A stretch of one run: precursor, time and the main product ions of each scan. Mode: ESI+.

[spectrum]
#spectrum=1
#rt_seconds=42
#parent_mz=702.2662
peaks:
362.096 / 100
163.061 / 28
365.106 / 24
325.110 / 11
145.049 / 11
353.091 / 9
272.066 / 9
363.099 / 8
281.070 / 7
326.117 / 6
263.067 / 5
343.127 / 5
344.083 / 4
321.052 / 3
170.038 / 2
164.065 / 2

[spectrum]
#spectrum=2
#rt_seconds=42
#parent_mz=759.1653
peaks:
483.102 / 100
417.047 / 62
321.050 / 58
279.039 / 39
435.055 / 36
603.145 / 33
604.159 / 15
484.123 / 12
436.060 / 12
261.028 / 11
543.111 / 8
488.547 / 8
365.132 / 8
441.085 / 7
406.416 / 7
366.117 / 7
367.118 / 7
531.549 / 7

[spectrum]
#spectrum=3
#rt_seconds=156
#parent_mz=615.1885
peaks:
337.104 / 100
301.071 / 26
338.107 / 22
339.111 / 6
279.087 / 4
242.031 / 3
600.425 / 3
545.391 / 3
477.570 / 3
401.074 / 2
481.698 / 2
360.990 / 2
527.532 / 2
488.489 / 2
261.027 / 2
371.214 / 2
371.085 / 2
410.030 / 2

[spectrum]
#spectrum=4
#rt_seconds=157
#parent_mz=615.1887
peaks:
337.103 / 100
338.108 / 20
301.071 / 10
339.117 / 6
540.000 / 5
367.918 / 5
238.129 / 5
240.165 / 5
388.989 / 5
442.047 / 5
432.988 / 5
403.461 / 5
184.944 / 4
481.879 / 4
392.306 / 4
448.975 / 4
164.929 / 4
279.094 / 4

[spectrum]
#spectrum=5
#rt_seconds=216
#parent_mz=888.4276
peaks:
286.175 / 100
183.149 / 35
211.144 / 24
287.179 / 17
120.080 / 16
348.153 / 11
191.117 / 11
284.162 / 11
189.125 / 10
676.333 / 9
169.135 / 8
219.114 / 7
658.312 / 7
622.030 / 6
619.644 / 5
794.998 / 5
382.299 / 5
720.559 / 5

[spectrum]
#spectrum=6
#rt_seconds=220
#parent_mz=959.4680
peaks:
286.175 / 100
211.144 / 49
183.149 / 27
287.178 / 19
212.143 / 10
171.109 / 6
195.097 / 5
184.152 / 5
140.143 / 5
800.883 / 5
629.355 / 5
858.651 / 4
858.895 / 4
385.242 / 4
834.880 / 4
211.175 / 4
726.563 / 4
617.325 / 4

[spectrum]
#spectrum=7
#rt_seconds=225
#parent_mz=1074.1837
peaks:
286.176 / 100
211.144 / 38
183.152 / 27
287.178 / 17
980.136 / 9
978.781 / 9
385.244 / 8
979.453 / 8
401.236 / 6
979.805 / 6
846.047 / 6
212.141 / 5
896.412 / 5
310.209 / 5
775.005 / 5
774.674 / 5
934.451 / 4
216.092 / 4

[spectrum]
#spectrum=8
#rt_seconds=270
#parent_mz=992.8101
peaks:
280.168 / 100
197.130 / 82
572.328 / 78
729.401 / 69
298.176 / 69
426.236 / 68
448.228 / 67
169.133 / 64
721.461 / 61
183.150 / 59
230.115 / 59
834.543 / 57
862.487 / 56
325.188 / 56
205.117 / 56
282.185 / 54
800.455 / 54
863.484 / 52

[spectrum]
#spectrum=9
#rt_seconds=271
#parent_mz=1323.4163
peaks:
1323.414 / 100
197.129 / 27
396.226 / 16
495.299 / 16
169.134 / 14
424.255 / 14
622.399 / 13
297.196 / 13
834.544 / 13
296.194 / 13
603.352 / 12
1143.671 / 12
608.389 / 10
200.102 / 9
261.116 / 9
467.299 / 9
580.386 / 9
784.946 / 9

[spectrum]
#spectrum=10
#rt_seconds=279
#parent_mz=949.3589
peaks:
183.150 / 100
226.121 / 73
354.178 / 69
213.161 / 63
453.247 / 58
211.145 / 51
185.165 / 45
110.073 / 44
325.191 / 32
205.116 / 30
552.312 / 28
310.213 / 27
282.182 / 27
564.313 / 24
572.833 / 20
395.294 / 20
448.235 / 19
862.474 / 19

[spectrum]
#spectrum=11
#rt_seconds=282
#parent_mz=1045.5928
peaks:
226.119 / 100
410.238 / 83
268.166 / 63
211.144 / 57
566.331 / 54
169.098 / 47
367.230 / 45
453.242 / 43
340.166 / 39
169.136 / 36
830.477 / 35
829.982 / 35
889.555 / 33
1037.544 / 32
883.497 / 31
523.328 / 30
677.401 / 30
578.320 / 29

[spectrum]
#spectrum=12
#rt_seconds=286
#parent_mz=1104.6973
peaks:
226.120 / 100
1072.060 / 49
211.149 / 46
473.244 / 38
410.242 / 35
183.149 / 33
324.227 / 30
340.176 / 29
367.231 / 29
268.167 / 24
1071.545 / 24
136.075 / 24
217.134 / 21
636.304 / 21
801.418 / 21
975.550 / 20
973.994 / 20
436.253 / 20

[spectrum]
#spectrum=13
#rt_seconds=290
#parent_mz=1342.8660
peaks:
268.165 / 100
226.119 / 97
410.240 / 89
1167.604 / 80
566.328 / 67
318.142 / 65
437.219 / 62
367.232 / 60
465.213 / 55
584.303 / 52
584.806 / 49
183.148 / 49
889.551 / 44
211.144 / 43
1168.605 / 40
244.166 / 38
473.238 / 36
578.308 / 36

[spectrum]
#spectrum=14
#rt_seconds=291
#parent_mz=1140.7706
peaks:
226.121 / 100
183.150 / 69
624.368 / 52
354.179 / 45
1051.591 / 44
199.183 / 35
323.172 / 34
169.132 / 34
327.167 / 29
437.254 / 29
862.476 / 27
697.362 / 27
824.483 / 25
1052.584 / 25
211.142 / 24
212.146 / 23
572.329 / 23
310.157 / 21

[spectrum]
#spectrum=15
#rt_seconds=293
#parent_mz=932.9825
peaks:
226.119 / 100
211.143 / 43
183.150 / 40
584.307 / 30
340.163 / 27
244.165 / 25
268.165 / 24
169.096 / 24
198.125 / 23
136.076 / 23
318.145 / 23
367.230 / 22
245.129 / 22
217.137 / 20
473.240 / 19
584.808 / 18
410.240 / 17
227.103 / 17

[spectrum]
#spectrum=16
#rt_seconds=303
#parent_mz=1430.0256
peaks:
226.119 / 100
436.253 / 77
211.145 / 42
624.369 / 34
323.171 / 33
183.149 / 31
511.284 / 30
1190.163 / 27
327.165 / 26
1190.423 / 25
598.306 / 24
640.382 / 22
697.371 / 22
440.251 / 20
1059.614 / 19
339.201 / 18
640.881 / 16
753.445 / 16

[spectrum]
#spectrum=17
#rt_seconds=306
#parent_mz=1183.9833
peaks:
226.119 / 100
341.179 / 52
436.255 / 51
211.143 / 49
183.149 / 46
198.121 / 39
169.098 / 23
511.291 / 22
323.170 / 21
1172.644 / 19
606.357 / 19
598.300 / 18
354.171 / 17
227.124 / 17
634.337 / 17
465.214 / 17
753.435 / 16
268.165 / 16

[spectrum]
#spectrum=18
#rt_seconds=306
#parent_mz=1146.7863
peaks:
226.119 / 100
211.145 / 46
183.150 / 38
268.164 / 36
436.255 / 29
323.170 / 25
453.251 / 20
511.285 / 19
115.086 / 19
1143.645 / 17
480.320 / 16
408.257 / 16
410.240 / 16
282.182 / 16
110.071 / 15
598.304 / 15
198.123 / 15
440.248 / 15

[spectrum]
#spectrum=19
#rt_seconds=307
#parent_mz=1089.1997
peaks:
226.121 / 100
211.145 / 52
183.149 / 45
436.254 / 35
453.245 / 29
410.241 / 26
354.174 / 22
198.121 / 19
268.166 / 19
323.168 / 19
339.207 / 17
212.147 / 17
340.184 / 16
197.129 / 16
327.165 / 15
344.194 / 15
367.236 / 15
578.302 / 14

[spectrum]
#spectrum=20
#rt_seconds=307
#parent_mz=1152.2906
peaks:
226.120 / 100
211.143 / 41
183.150 / 39
436.255 / 35
323.172 / 28
197.128 / 27
354.177 / 25
511.292 / 20
624.367 / 19
198.121 / 17
203.121 / 15
836.522 / 15
367.237 / 15
155.118 / 15
470.244 / 14
339.198 / 14
226.151 / 14
599.306 / 13

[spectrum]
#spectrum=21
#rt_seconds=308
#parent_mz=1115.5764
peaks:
226.118 / 100
436.261 / 36
211.142 / 34
183.152 / 31
268.163 / 28
862.481 / 26
226.151 / 23
410.238 / 22
245.130 / 21
323.175 / 20
198.122 / 20
169.133 / 18
340.157 / 17
624.373 / 16
136.076 / 16
889.518 / 14
367.233 / 13
115.088 / 13

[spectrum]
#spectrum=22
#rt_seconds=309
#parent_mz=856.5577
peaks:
226.118 / 100
183.148 / 61
211.146 / 27
354.179 / 27
327.164 / 26
323.172 / 24
115.086 / 22
436.250 / 20
624.366 / 18
252.110 / 18
226.154 / 17
753.449 / 17
640.387 / 16
198.124 / 16
268.131 / 15
197.128 / 14
598.303 / 14
309.153 / 13

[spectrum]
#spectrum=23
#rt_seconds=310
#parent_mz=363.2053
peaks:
237.100 / 100
219.088 / 14
201.081 / 13
183.069 / 12
238.102 / 11
255.111 / 10
119.002 / 6
115.987 / 5
343.180 / 5
114.949 / 5
179.029 / 4
181.028 / 4
260.113 / 4
230.914 / 4
261.102 / 4
176.910 / 4
226.217 / 3
165.007 / 3

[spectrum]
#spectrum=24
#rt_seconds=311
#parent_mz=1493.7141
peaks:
226.118 / 100
436.252 / 93
399.223 / 75
268.128 / 53
381.209 / 51
286.139 / 46
624.371 / 41
323.168 / 39
511.280 / 37
697.369 / 33
371.229 / 26
1293.073 / 25
1143.663 / 24
598.296 / 24
437.255 / 23
440.246 / 22
183.148 / 21
422.234 / 21

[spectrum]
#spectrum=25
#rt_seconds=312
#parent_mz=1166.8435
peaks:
226.118 / 100
436.254 / 54
598.300 / 48
183.151 / 41
640.372 / 32
211.146 / 31
260.106 / 28
511.281 / 27
309.153 / 27
323.170 / 26
327.166 / 26
624.373 / 23
946.532 / 23
226.150 / 22
354.170 / 21
242.184 / 21
342.185 / 20
245.134 / 19

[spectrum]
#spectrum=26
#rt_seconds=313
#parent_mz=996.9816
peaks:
226.119 / 100
211.145 / 54
268.128 / 52
183.149 / 48
323.169 / 43
381.214 / 40
354.178 / 39
286.143 / 35
399.222 / 32
198.124 / 31
624.372 / 30
507.219 / 27
436.253 / 26
697.367 / 23
511.288 / 22
371.230 / 19
197.128 / 18
470.250 / 17

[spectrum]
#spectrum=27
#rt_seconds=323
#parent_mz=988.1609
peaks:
226.118 / 100
183.152 / 73
211.143 / 52
453.244 / 43
110.073 / 36
323.171 / 36
624.376 / 35
436.253 / 33
129.101 / 27
640.381 / 27
511.285 / 27
507.222 / 24
286.139 / 23
519.272 / 23
464.221 / 22
533.306 / 22
327.167 / 21
354.180 / 20

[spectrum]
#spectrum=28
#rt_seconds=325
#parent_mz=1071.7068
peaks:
226.119 / 100
183.150 / 43
624.370 / 39
323.172 / 37
598.298 / 29
327.165 / 27
227.123 / 26
640.369 / 25
242.148 / 23
436.263 / 22
211.148 / 22
354.179 / 22
198.122 / 21
894.490 / 21
453.254 / 20
507.234 / 20
197.128 / 19
599.305 / 17

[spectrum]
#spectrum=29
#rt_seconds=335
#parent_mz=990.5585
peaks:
226.120 / 100
183.150 / 57
323.170 / 56
211.145 / 48
436.256 / 32
115.086 / 31
354.175 / 26
624.370 / 25
217.133 / 25
507.224 / 20
583.838 / 19
511.286 / 18
198.132 / 18
327.169 / 18
640.375 / 17
233.129 / 17
465.218 / 17
268.165 / 16

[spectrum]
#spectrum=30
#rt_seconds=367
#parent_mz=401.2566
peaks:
265.132 / 100
247.121 / 45
229.111 / 20
283.140 / 11
211.101 / 9
266.135 / 8
249.156 / 7
248.127 / 6
247.085 / 3

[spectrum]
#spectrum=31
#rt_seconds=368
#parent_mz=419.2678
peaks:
265.132 / 100
247.120 / 59
229.111 / 13
211.101 / 11
266.135 / 10
283.143 / 9
248.126 / 5
419.271 / 3
230.113 / 2

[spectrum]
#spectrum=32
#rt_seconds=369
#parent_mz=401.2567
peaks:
265.131 / 100
247.121 / 55
229.111 / 17
283.143 / 15
211.098 / 11
249.157 / 7
230.115 / 6
266.141 / 5
247.084 / 5
248.127 / 4
309.182 / 4
229.079 / 4
267.149 / 4
231.084 / 3
217.118 / 3
167.021 / 3
84.965 / 3
173.009 / 3

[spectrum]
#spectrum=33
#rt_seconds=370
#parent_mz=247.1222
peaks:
247.120 / 100
229.110 / 86
211.102 / 61
229.074 / 32
145.016 / 21
133.098 / 21
116.968 / 17
211.940 / 17
91.059 / 16
123.041 / 16
195.082 / 16
165.114 / 16
147.004 / 16
191.021 / 15
214.085 / 15
220.178 / 15
207.017 / 15
161.014 / 14

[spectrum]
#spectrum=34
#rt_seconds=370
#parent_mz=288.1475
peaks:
265.132 / 100
247.121 / 81
229.109 / 31
211.100 / 30
266.135 / 16
283.136 / 11
233.068 / 8
219.199 / 7
232.039 / 6
184.091 / 6
150.966 / 6
162.015 / 6
125.101 / 6
116.969 / 6
225.058 / 5
213.060 / 5
243.076 / 5
242.258 / 5

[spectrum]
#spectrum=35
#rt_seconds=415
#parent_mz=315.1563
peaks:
275.153 / 100
293.166 / 37
257.139 / 32
239.132 / 23
276.160 / 17
149.058 / 11
205.072 / 7
271.100 / 6
105.034 / 6
219.174 / 6
309.129 / 6
294.169 / 5
154.966 / 5
158.016 / 5
165.042 / 4
291.134 / 4
255.104 / 4
277.105 / 4

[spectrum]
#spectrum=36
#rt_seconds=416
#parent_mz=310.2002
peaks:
275.152 / 100
293.165 / 76
257.144 / 35
219.174 / 25
247.169 / 14
269.091 / 8
308.142 / 8
276.155 / 8
79.056 / 7
84.962 / 7
174.992 / 7
191.020 / 7
296.175 / 7
294.981 / 6
137.009 / 6
269.145 / 6
258.150 / 6
221.061 / 6

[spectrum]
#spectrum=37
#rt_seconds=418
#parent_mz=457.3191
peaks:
275.153 / 100
293.164 / 44
257.143 / 21
239.132 / 15
276.156 / 10
277.186 / 7
294.168 / 6
311.173 / 5
258.146 / 2

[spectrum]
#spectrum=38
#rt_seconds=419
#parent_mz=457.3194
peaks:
275.152 / 100
293.162 / 42
257.141 / 25
276.156 / 16
239.131 / 15
294.167 / 7
277.184 / 5
311.174 / 4
258.141 / 4
277.157 / 2

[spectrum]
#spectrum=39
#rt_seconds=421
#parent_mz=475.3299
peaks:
275.153 / 100
293.164 / 36
257.144 / 24
276.157 / 16
239.130 / 13
294.163 / 8
311.180 / 6
258.144 / 3
439.309 / 3
457.319 / 2

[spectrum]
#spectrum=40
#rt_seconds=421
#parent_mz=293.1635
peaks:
275.153 / 100
293.165 / 51
257.141 / 34
239.131 / 20
276.159 / 15
258.144 / 4
163.022 / 3
233.105 / 3
240.139 / 3
212.097 / 3
273.733 / 3
253.137 / 3
277.167 / 3
241.120 / 2
259.150 / 2
143.088 / 2
217.094 / 2
161.983 / 2

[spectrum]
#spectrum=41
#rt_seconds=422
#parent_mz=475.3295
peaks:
275.154 / 100
293.163 / 39
257.140 / 19
239.132 / 16
276.157 / 12
311.176 / 7
294.167 / 6
275.244 / 3
240.133 / 2
258.145 / 2
251.072 / 2
126.046 / 2
291.127 / 2
293.223 / 2

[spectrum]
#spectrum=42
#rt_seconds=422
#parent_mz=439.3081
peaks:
275.153 / 100
293.163 / 41
257.143 / 23
239.131 / 18
276.158 / 17
311.173 / 11
201.185 / 4
258.152 / 4
277.156 / 3
217.077 / 3
180.037 / 3
279.139 / 3
294.165 / 3
295.167 / 2
227.199 / 2
287.084 / 2
422.851 / 2
240.134 / 2

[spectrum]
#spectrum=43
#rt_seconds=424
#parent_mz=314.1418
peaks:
275.152 / 100
257.142 / 33
293.162 / 30
239.133 / 15
294.168 / 12
258.148 / 10
271.103 / 10
276.158 / 9
149.011 / 7
149.057 / 6
88.970 / 6
136.955 / 6
203.050 / 6
105.032 / 5
181.060 / 5
190.978 / 5
150.060 / 5
132.982 / 5

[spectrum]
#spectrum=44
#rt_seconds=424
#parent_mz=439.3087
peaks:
275.152 / 100
293.164 / 45
257.141 / 25
239.132 / 20
276.157 / 5
437.206 / 5
83.085 / 4
219.172 / 4
114.060 / 4
294.166 / 4
295.167 / 4
273.074 / 3
276.185 / 3
140.999 / 3
311.171 / 3
277.130 / 3
204.946 / 3
174.992 / 3

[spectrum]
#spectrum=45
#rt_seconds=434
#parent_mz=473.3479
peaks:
303.184 / 100
223.050 / 79
359.211 / 60
217.127 / 51
377.221 / 46
167.024 / 42
285.175 / 40
322.226 / 32
131.002 / 29
149.015 / 23
321.193 / 21
285.242 / 17
112.028 / 16
304.185 / 16
267.164 / 12
322.726 / 12
227.035 / 8
224.046 / 7

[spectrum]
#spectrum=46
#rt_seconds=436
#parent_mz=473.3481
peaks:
303.184 / 100
217.127 / 52
359.209 / 40
223.050 / 34
285.171 / 30
322.222 / 24
167.028 / 23
112.027 / 22
377.223 / 22
149.014 / 13
267.162 / 11
321.191 / 11
131.000 / 10
304.186 / 9
211.206 / 9
415.127 / 7
381.217 / 7
248.066 / 7

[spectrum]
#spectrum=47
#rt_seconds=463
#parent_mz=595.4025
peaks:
335.189 / 100
317.179 / 65
318.183 / 15
336.194 / 15
301.199 / 3
319.181 / 3
335.292 / 2

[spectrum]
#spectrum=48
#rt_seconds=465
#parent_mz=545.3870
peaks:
335.189 / 100
317.179 / 67
336.191 / 14
318.182 / 12
353.199 / 8
319.182 / 4
494.008 / 3
301.198 / 3
337.205 / 3
337.110 / 3
184.078 / 3
360.176 / 3
314.098 / 2
406.757 / 2
321.177 / 2
343.191 / 2

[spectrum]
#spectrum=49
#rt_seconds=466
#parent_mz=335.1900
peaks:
317.178 / 100
335.188 / 81
318.183 / 39
170.995 / 21
176.985 / 16
166.997 / 15
174.987 / 13
177.024 / 11
132.983 / 11
167.032 / 10
165.011 / 10
163.017 / 10
143.982 / 10
124.973 / 9
140.993 / 9
172.987 / 9
189.000 / 8
261.110 / 8

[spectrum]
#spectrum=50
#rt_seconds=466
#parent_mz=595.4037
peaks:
335.190 / 100
317.178 / 71
336.200 / 28
318.181 / 26
353.204 / 5
319.188 / 4
359.219 / 4
410.785 / 4
125.002 / 4
337.217 / 3
303.008 / 3
337.186 / 3
339.210 / 3
185.088 / 3
209.095 / 3
155.039 / 3
274.085 / 3
511.060 / 3

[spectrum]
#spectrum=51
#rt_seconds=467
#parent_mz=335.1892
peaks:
335.190 / 100
317.177 / 81
140.984 / 22
122.976 / 16
176.985 / 14
318.184 / 14
149.013 / 11
156.979 / 11
170.994 / 10
182.997 / 10
174.989 / 10
166.999 / 9
189.001 / 9
155.008 / 8
201.007 / 8
181.991 / 8
200.974 / 8
155.987 / 7

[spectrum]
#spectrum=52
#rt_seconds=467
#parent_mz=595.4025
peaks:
335.190 / 100
317.178 / 66
336.195 / 15
318.177 / 10
301.210 / 3
319.182 / 3
146.061 / 3
593.497 / 2
109.103 / 2
199.051 / 2
233.084 / 2
187.030 / 2
317.299 / 2
323.196 / 2
82.948 / 2
317.141 / 2

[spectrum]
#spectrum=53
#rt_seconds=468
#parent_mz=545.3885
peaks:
335.190 / 100
317.179 / 64
336.193 / 20
264.267 / 5
302.202 / 4
318.178 / 4
317.301 / 4
133.986 / 4
125.002 / 4
115.076 / 4
542.498 / 4
427.330 / 4
355.287 / 3
354.200 / 3
237.988 / 3
288.925 / 3
317.273 / 3
195.009 / 3

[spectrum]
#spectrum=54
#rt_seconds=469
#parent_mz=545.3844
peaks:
335.189 / 100
317.178 / 74
336.195 / 21
318.181 / 13
353.197 / 11
90.979 / 6
400.076 / 6
107.051 / 6
313.200 / 6
137.129 / 5
358.194 / 5
186.969 / 5
228.977 / 5
488.963 / 4
187.858 / 4
335.276 / 4
528.482 / 4
165.021 / 4

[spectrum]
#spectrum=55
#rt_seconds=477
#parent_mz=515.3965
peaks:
331.217 / 100
350.258 / 88
223.049 / 77
231.144 / 66
387.241 / 58
405.253 / 51
167.024 / 38
313.206 / 29
332.225 / 24
295.196 / 19
350.758 / 18
149.014 / 18
130.999 / 17
112.028 / 17
349.225 / 13
313.276 / 13
239.235 / 11
225.049 / 11

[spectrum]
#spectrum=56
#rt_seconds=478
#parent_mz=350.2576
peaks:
331.217 / 100
313.271 / 33
313.203 / 26
167.025 / 25
149.011 / 22
257.248 / 17
223.050 / 16
239.241 / 15
295.194 / 13
95.086 / 13
131.003 / 12
112.028 / 11
332.215 / 8
314.275 / 7
331.309 / 5
314.207 / 5
185.044 / 5
199.028 / 4

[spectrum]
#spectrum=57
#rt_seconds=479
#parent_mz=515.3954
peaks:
331.214 / 100
350.258 / 76
223.050 / 70
231.142 / 60
313.205 / 54
387.243 / 38
405.249 / 25
332.222 / 22
350.761 / 19
149.011 / 17
112.029 / 15
295.196 / 14
349.229 / 13
224.053 / 13
167.022 / 12
232.140 / 12
314.206 / 9
296.197 / 9

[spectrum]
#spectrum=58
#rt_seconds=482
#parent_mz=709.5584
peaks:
353.266 / 100
379.283 / 94
380.285 / 25
354.268 / 23
184.073 / 21
355.270 / 7
411.350 / 6
185.079 / 5
343.190 / 5
381.286 / 4
361.202 / 3
244.145 / 2
344.197 / 2
365.104 / 2
377.268 / 2
413.230 / 2

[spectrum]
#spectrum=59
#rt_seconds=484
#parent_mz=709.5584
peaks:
379.282 / 100
353.265 / 83
380.285 / 23
354.269 / 13
184.075 / 7
381.288 / 3
337.166 / 3
355.272 / 3

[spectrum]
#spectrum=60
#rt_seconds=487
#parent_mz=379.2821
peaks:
379.283 / 100
336.166 / 10
142.997 / 10
169.014 / 10
189.036 / 8
205.025 / 6
189.004 / 6
337.199 / 6
298.139 / 6
341.206 / 6
108.088 / 5
223.044 / 5
183.035 / 5
209.010 / 5
339.218 / 5
312.177 / 5
197.030 / 5
107.072 / 5

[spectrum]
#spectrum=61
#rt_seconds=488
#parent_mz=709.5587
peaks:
379.283 / 100
353.266 / 41
380.285 / 24
354.271 / 8
184.074 / 6
381.289 / 2

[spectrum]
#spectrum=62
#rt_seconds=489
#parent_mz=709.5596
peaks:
379.282 / 100
353.267 / 43
380.285 / 22
184.073 / 12
354.266 / 5
337.172 / 3
426.327 / 3
338.173 / 2

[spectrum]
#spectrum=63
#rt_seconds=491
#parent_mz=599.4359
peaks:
337.206 / 100
319.196 / 26
355.217 / 21
338.208 / 21
320.203 / 7
356.219 / 4
321.227 / 2
339.207 / 2

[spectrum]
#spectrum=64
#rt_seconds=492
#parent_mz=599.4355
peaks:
337.205 / 100
355.217 / 31
319.195 / 26
338.209 / 19
356.218 / 7
320.195 / 3
184.072 / 2

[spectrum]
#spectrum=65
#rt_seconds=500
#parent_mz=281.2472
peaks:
134.096 / 100
135.111 / 20
211.136 / 20
106.071 / 15
123.119 / 15
105.069 / 13
90.989 / 13
153.129 / 11
109.065 / 11
175.148 / 11
183.070 / 11
210.128 / 11
210.155 / 11
230.874 / 11
208.882 / 10
126.098 / 10
148.973 / 10
171.099 / 10

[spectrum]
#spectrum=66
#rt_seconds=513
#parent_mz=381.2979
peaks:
189.006 / 100
174.991 / 82
185.011 / 63
199.026 / 48
170.993 / 47
203.020 / 46
181.052 / 39
131.001 / 39
191.001 / 25
116.985 / 25
161.013 / 24
201.023 / 24
195.068 / 22
157.016 / 22
143.000 / 22
187.007 / 19
185.054 / 17
139.007 / 16

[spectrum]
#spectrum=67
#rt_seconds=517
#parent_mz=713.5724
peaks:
713.573 / 100
381.299 / 22
353.260 / 18
327.225 / 14
411.351 / 14
683.017 / 14
337.281 / 11
382.302 / 9
541.426 / 9
179.035 / 8
478.328 / 8
184.073 / 8
465.396 / 8
491.421 / 7
183.036 / 7
239.240 / 7
575.508 / 7
185.016 / 7

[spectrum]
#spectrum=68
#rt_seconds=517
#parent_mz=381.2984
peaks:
189.006 / 100
174.989 / 62
185.011 / 61
191.003 / 51
170.995 / 48
199.026 / 43
131.000 / 34
171.033 / 31
381.297 / 29
143.001 / 25
187.006 / 24
140.994 / 21
203.024 / 19
239.056 / 18
181.054 / 17
183.053 / 17
157.015 / 16
169.011 / 16

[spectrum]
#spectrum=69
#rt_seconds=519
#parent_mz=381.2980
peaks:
189.005 / 100
185.010 / 67
203.022 / 55
174.990 / 34
143.000 / 34
157.017 / 34
170.995 / 33
161.013 / 32
217.037 / 31
199.028 / 29
191.000 / 27
183.050 / 26
140.984 / 25
153.021 / 25
142.978 / 24
172.994 / 23
131.001 / 21
195.070 / 19

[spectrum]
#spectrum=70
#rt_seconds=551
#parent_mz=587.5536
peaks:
587.549 / 100
300.146 / 11
299.135 / 7
205.985 / 5
413.280 / 5
433.986 / 4
201.036 / 4
185.078 / 4
299.170 / 4
298.126 / 4
573.370 / 4
271.147 / 4
448.657 / 3
475.994 / 3
558.025 / 3
234.158 / 3

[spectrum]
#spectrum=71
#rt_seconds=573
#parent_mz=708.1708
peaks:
708.169 / 100
357.071 / 30
225.041 / 25
301.056 / 24
358.068 / 21
356.069 / 20
360.034 / 19
359.031 / 16
224.065 / 16
184.072 / 15
311.275 / 13
344.018 / 13
355.072 / 13
361.040 / 13
288.019 / 12
374.100 / 12
303.014 / 11
305.018 / 11

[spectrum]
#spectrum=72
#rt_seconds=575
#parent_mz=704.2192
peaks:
355.071 / 100
299.065 / 52
359.031 / 44
223.063 / 42
356.072 / 40
184.074 / 38
285.014 / 31
300.063 / 25
341.021 / 20
167.057 / 19
361.027 / 18
224.063 / 16
225.044 / 15
301.060 / 14
371.104 / 13
339.288 / 13
429.086 / 13
303.020 / 13

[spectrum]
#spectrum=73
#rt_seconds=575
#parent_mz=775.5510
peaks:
184.074 / 100
447.302 / 24
679.454 / 22
175.130 / 22
505.337 / 17
563.375 / 16
389.250 / 15
255.158 / 15
313.198 / 14
331.209 / 14
117.095 / 14
121.103 / 14
622.436 / 14
621.421 / 12
115.075 / 11
631.561 / 11
185.069 / 10
233.180 / 10

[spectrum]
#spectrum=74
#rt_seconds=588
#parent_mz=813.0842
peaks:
184.075 / 100
389.250 / 24
621.414 / 18
505.336 / 16
175.134 / 15
563.373 / 15
447.293 / 14
737.499 / 14
795.545 / 13
214.149 / 8
186.127 / 7
273.183 / 6
622.419 / 6
418.288 / 6
796.544 / 6
291.216 / 6
679.448 / 6
727.966 / 6

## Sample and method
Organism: Homo sapiens
MS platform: maXis
Study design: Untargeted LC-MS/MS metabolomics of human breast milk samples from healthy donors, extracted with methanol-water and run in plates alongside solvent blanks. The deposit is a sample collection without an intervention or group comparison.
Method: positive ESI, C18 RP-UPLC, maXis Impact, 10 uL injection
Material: breast milk
Clinical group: healthy
Extract: methanol-water (4:1)
MassIVE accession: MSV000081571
